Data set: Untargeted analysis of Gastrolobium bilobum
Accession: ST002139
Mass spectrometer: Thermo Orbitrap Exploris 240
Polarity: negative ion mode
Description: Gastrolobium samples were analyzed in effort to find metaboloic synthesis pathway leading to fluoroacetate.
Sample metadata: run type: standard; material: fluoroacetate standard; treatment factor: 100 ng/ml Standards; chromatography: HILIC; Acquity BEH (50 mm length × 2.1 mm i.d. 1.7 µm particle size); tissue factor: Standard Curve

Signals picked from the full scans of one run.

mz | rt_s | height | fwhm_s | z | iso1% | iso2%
162.9779 | 100 | 3.1e4 | 3 | - | - | -
119.9470 | 100 | 2.5e5 | 77 | - | - | -
171.8313 | 100 | 2.3e5 | 4 | - | - | -
118.9267 | 100 | 2.5e4 | 4 | - | - | -
317.8304 | 100 | 6.3e4 | 3 | - | - | -
126.8810 | 100 | 5.9e4 | 2 | - | - | -
143.9521 | 100 | 3.8e4 | 1 | - | - | -
175.9418 | 100 | 2.8e4 | 1 | - | - | -
230.9984 | 100 | 2.5e4 | 1 | - | - | -
173.8286 | 100 | 5.3e4 | 3 | - | - | -
195.8553 | 100 | 4.2e4 | 3 | - | - | -
199.8501 | 100 | 3.8e4 | 1 | - | - | -
275.8879 | 100 | 2.8e4 | 2 | - | - | -
214.9230 | 100 | 2.5e4 | 1 | - | - | -
315.8335 | 101 | 8.6e4 | 3 | - | - | -
176.8260 | 101 | 7.2e4 | 4 | - | - | -
291.8572 | 101 | 6.1e4 | 3 | - | - | -
255.9272 | 101 | 4.5e4 | 3 | - | - | -
229.8743 | 101 | 3.5e4 | 3 | - | - | -
310.9309 | 101 | 3.4e4 | 3 | - | - | -
208.9281 | 101 | 2.5e4 | 2 | - | - | -
313.9310 | 101 | 1.8e5 | 7 | - | - | -
336.9478 | 101 | 7.9e4 | 3 | - | - | -
296.8906 | 101 | 6.9e4 | 2 | - | - | -
197.8522 | 101 | 4.0e4 | 2 | - | - | -
80.0016 | 101 | 3.9e4 | 5 | - | - | -
315.9272 | 101 | 3.7e4 | 4 | - | - | -
293.8539 | 101 | 3.3e4 | 3 | - | - | -
315.9379 | 101 | 3.0e4 | 1 | - | - | -
200.9530 | 101 | 2.9e4 | 3 | - | - | -
236.8702 | 101 | 2.6e4 | 1 | - | - | -
220.8714 | 101 | 2.6e4 | 1 | - | - | -
257.8192 | 101 | 1.5e5 | 4 | - | - | -
267.8480 | 101 | 4.8e4 | 3 | - | - | -
140.9861 | 101 | 4.2e4 | 3 | - | - | -
346.8787 | 101 | 3.9e4 | 5 | - | - | -
145.0507 | 101 | 3.4e4 | 8 | - | - | -
374.8331 | 101 | 3.4e4 | 2 | - | - | -
96.0203 | 101 | 3.3e4 | 3 | - | - | -
203.0744 | 101 | 3.0e4 | 2 | - | - | -
250.8841 | 101 | 3.0e4 | 3 | - | - | -
180.8996 | 101 | 2.0e5 | 18 | - | - | -
294.9822 | 101 | 3.2e4 | 2 | - | - | -
306.8459 | 101 | 2.9e4 | 2 | - | - | -
288.8587 | 101 | 2.8e4 | 2 | - | - | -
96.9221 | 101 | 2.6e4 | 3 | - | - | -
297.1529 | 101 | 2.4e4 | 1 | - | - | -
261.8925 | 101 | 2.3e4 | 2 | - | - | -
335.8910 | 101 | 7.9e4 | 6 | - | - | -
364.9281 | 101 | 4.7e4 | 7 | - | - | -
286.9509 | 101 | 2.5e5 | 11 | - | - | -
228.9029 | 101 | 6.4e4 | 3 | - | - | -
364.8895 | 101 | 7.1e4 | 3 | - | - | -
199.0067 | 101 | 4.3e4 | 2 | - | - | -
219.8455 | 101 | 4.2e4 | 1 | - | - | -
350.8605 | 101 | 3.9e4 | 3 | - | - | -
207.0510 | 101 | 3.5e4 | 6 | - | - | -
298.8874 | 101 | 3.4e4 | 3 | - | - | -
262.8540 | 101 | 3.3e4 | 3 | - | - | -
256.9026 | 101 | 2.9e4 | 1 | - | - | -
242.8733 | 101 | 2.7e4 | 2 | - | - | -
252.9784 | 102 | 9.3e4 | 8 | - | - | -
265.8510 | 102 | 7.4e4 | 4 | - | - | -
135.0424 | 102 | 4.3e4 | 5 | - | - | -
328.9980 | 102 | 3.7e4 | 4 | - | - | -
112.0153 | 102 | 3.5e4 | 1 | - | - | -
386.8594 | 102 | 3.3e4 | 2 | - | - | -
163.8973 | 102 | 3.2e4 | 1 | - | - | -
184.9928 | 102 | 3.2e4 | 1 | - | - | -
233.9238 | 102 | 3.2e4 | 1 | - | - | -
178.9036 | 102 | 3.0e4 | 3 | - | - | -
63.9926 | 102 | 4.7e4 | 3 | - | - | -
96.9697 | 102 | 6.6e4 | 4 | - | - | -
275.8795 | 102 | 3.9e4 | 6 | - | - | -
221.8425 | 102 | 3.6e4 | 2 | - | - | -
236.8305 | 102 | 2.7e4 | 1 | - | - | -
400.9093 | 102 | 3.3e4 | 5 | - | - | -
209.9342 | 102 | 2.7e5 | 5 | - | - | -
255.8223 | 102 | 1.3e5 | 4 | - | - | -
287.9116 | 102 | 1.1e5 | 5 | - | - | -
234.8721 | 102 | 4.7e4 | 4 | - | - | -
114.9898 | 102 | 3.4e4 | 1 | - | - | -
287.9506 | 102 | 3.4e4 | 5 | - | - | -
297.8229 | 102 | 3.3e4 | 3 | - | - | -
157.0119 | 102 | 3.2e4 | 1 | - | - | -
187.0975 | 102 | 2.9e4 | 2 | - | - | -
189.8580 | 102 | 1.5e5 | 4 | - | - | -
185.9474 | 102 | 6.1e4 | 2 | - | - | -
289.9083 | 102 | 5.3e4 | 5 | - | - | -
259.8162 | 102 | 5.2e4 | 3 | - | - | -
315.9378 | 102 | 2.8e4 | 2 | - | - | -
267.9529 | 102 | 2.8e4 | 2 | - | - | -
82.0285 | 102 | 2.4e4 | 2 | - | - | -
174.8287 | 103 | 2.1e5 | 4 | - | - | -
514.1779 | 103 | 1.4e5 | 1 | 1 | 20 | -
478.1284 | 103 | 1.3e5 | 1 | 1 | 29 | -
248.9219 | 103 | 1.3e5 | 3 | - | - | -
463.1817 | 103 | 1.1e5 | 1 | - | - | -
227.0562 | 103 | 6.9e4 | 5 | - | - | -
223.9001 | 103 | 6.7e4 | 3 | - | - | -
214.8797 | 103 | 6.2e4 | 2 | - | - | -
166.8332 | 103 | 5.8e4 | 4 | - | - | -
249.9422 | 103 | 5.3e4 | 1 | - | - | -
452.1364 | 103 | 4.7e4 | 1 | - | - | -
153.8686 | 103 | 3.9e4 | 4 | - | - | -
237.8712 | 103 | 3.6e4 | 2 | - | - | -
229.0013 | 103 | 3.5e4 | 1 | - | - | -
293.1762 | 103 | 3.3e4 | 3 | - | - | -
339.8386 | 103 | 3.3e4 | 4 | - | - | -
72.9931 | 103 | 2.7e4 | 2 | - | - | -
187.8610 | 103 | 1.9e5 | 4 | - | - | -
188.9417 | 103 | 1.2e5 | 1 | - | - | -
215.8769 | 103 | 1.2e5 | 3 | - | - | -
175.9419 | 103 | 7.0e4 | 1 | - | - | -
212.9649 | 103 | 6.5e4 | 4 | - | - | -
240.8708 | 103 | 5.8e4 | 15 | - | - | -
203.9367 | 103 | 5.7e4 | 3 | - | - | -
157.9314 | 103 | 5.7e4 | 2 | - | - | -
143.9520 | 103 | 5.2e4 | 2 | - | - | -
236.8704 | 103 | 2.7e4 | 1 | - | - | -
239.0665 | 103 | 2.0e5 | 1 | - | - | -
221.9029 | 103 | 1.7e5 | 4 | - | - | -
68.9957 | 103 | 1.5e5 | 8 | - | - | -
504.1501 | 103 | 9.2e4 | 1 | - | - | -
266.0856 | 103 | 8.7e4 | 1 | - | - | -
57.9757 | 103 | 6.5e4 | 15 | - | - | -
492.1963 | 103 | 6.1e4 | 1 | - | - | -
262.9760 | 103 | 5.3e4 | 3 | - | - | -
468.0995 | 103 | 4.5e4 | 1 | - | - | -
145.0506 | 103 | 4.5e4 | 3 | - | - | -
191.8551 | 103 | 4.1e4 | 1 | - | - | -
400.1853 | 103 | 4.0e4 | 1 | - | - | -
260.9660 | 103 | 3.6e4 | 1 | - | - | -
166.9937 | 103 | 3.5e4 | 2 | - | - | -
80.9748 | 103 | 2.3e5 | 19 | - | - | -
211.9310 | 103 | 1.2e5 | 4 | - | - | -
158.8467 | 103 | 8.9e4 | 4 | - | - | -
241.0636 | 103 | 8.0e4 | 1 | - | - | -
182.9841 | 103 | 6.6e4 | 4 | - | - | -
186.9342 | 103 | 5.2e4 | 1 | - | - | -
176.9493 | 103 | 4.9e4 | 6 | - | - | -
214.9233 | 103 | 4.1e4 | 2 | - | - | -
250.9816 | 103 | 1.8e5 | 9 | - | - | -
212.9274 | 103 | 1.8e5 | 6 | - | - | -
249.0953 | 103 | 1.4e5 | 1 | - | - | -
268.9014 | 103 | 9.0e4 | 4 | - | - | -
239.9453 | 103 | 5.2e4 | 4 | - | - | -
140.9862 | 103 | 4.2e4 | 2 | - | - | -
172.8678 | 103 | 1.5e5 | 6 | - | - | -
126.9050 | 103 | 6.6e4 | 14 | - | - | -
227.0608 | 103 | 6.1e4 | 1 | - | - | -
290.9048 | 103 | 6.0e4 | 6 | - | - | -
289.8905 | 103 | 4.0e4 | 2 | - | - | -
238.8701 | 103 | 3.9e4 | 7 | - | - | -
68.0142 | 103 | 3.5e4 | 2 | - | - | -
182.8968 | 103 | 8.5e4 | 8 | - | - | -
121.9441 | 103 | 7.8e4 | 4 | - | - | -
201.9062 | 103 | 3.9e4 | 3 | - | - | -
212.9344 | 103 | 3.0e4 | 3 | - | - | -
82.9719 | 104 | 1.0e5 | 6 | - | - | -
344.9791 | 104 | 9.2e4 | 16 | - | - | -
270.8983 | 104 | 5.7e4 | 5 | - | - | -
230.9001 | 104 | 4.6e4 | 5 | - | - | -
227.0531 | 104 | 4.5e4 | 3 | - | - | -
315.9272 | 104 | 3.8e4 | 2 | - | - | -
178.9038 | 104 | 2.9e4 | 1 | - | - | -
357.8768 | 104 | 2.6e4 | 1 | - | - | -
104.9538 | 104 | 1.4e5 | 18 | - | - | -
288.9467 | 104 | 8.4e4 | 9 | - | - | -
262.8540 | 104 | 4.4e4 | 2 | - | - | -
322.8932 | 104 | 6.4e4 | 7 | - | - | -
136.9098 | 104 | 5.6e4 | 5 | - | - | -
102.9488 | 104 | 4.3e4 | 11 | - | - | -
400.8358 | 104 | 4.0e4 | 4 | - | - | -
256.9032 | 104 | 2.5e4 | 1 | - | - | -
278.0005 | 104 | 1.1e5 | 10 | - | - | -
318.9798 | 104 | 9.9e4 | 18 | - | - | -
336.9479 | 104 | 4.2e4 | 6 | - | - | -
260.9660 | 104 | 3.4e4 | 1 | - | - | -
250.8843 | 104 | 2.5e4 | 1 | - | - | -
366.8871 | 104 | 5.0e4 | 6 | - | - | -
314.9309 | 104 | 4.1e4 | 5 | - | - | -
312.8643 | 104 | 2.4e4 | 2 | - | - | -
237.9494 | 104 | 1.6e5 | 7 | - | - | -
134.0472 | 104 | 5.0e4 | 3 | - | - | -
298.8874 | 104 | 3.8e4 | 4 | - | - | -
145.0394 | 104 | 2.4e4 | 1 | - | - | -
299.9192 | 104 | 1.7e5 | 15 | - | - | -
248.8872 | 105 | 7.2e4 | 11 | - | - | -
285.9086 | 105 | 4.7e4 | 11 | - | - | -
332.8486 | 105 | 4.3e4 | 1 | - | - | -
374.8330 | 105 | 4.1e4 | 3 | - | - | -
260.9164 | 105 | 3.1e4 | 1 | - | - | -
117.0196 | 105 | 3.0e4 | 1 | - | - | -
80.0016 | 105 | 3.7e4 | 1 | - | - | -
197.8898 | 105 | 3.6e4 | 2 | - | - | -
162.9869 | 105 | 3.0e4 | 2 | - | - | -
520.8368 | 105 | 3.0e4 | 1 | - | - | -
192.9287 | 105 | 2.8e4 | 3 | - | - | -
296.9815 | 105 | 5.3e4 | 11 | - | - | -
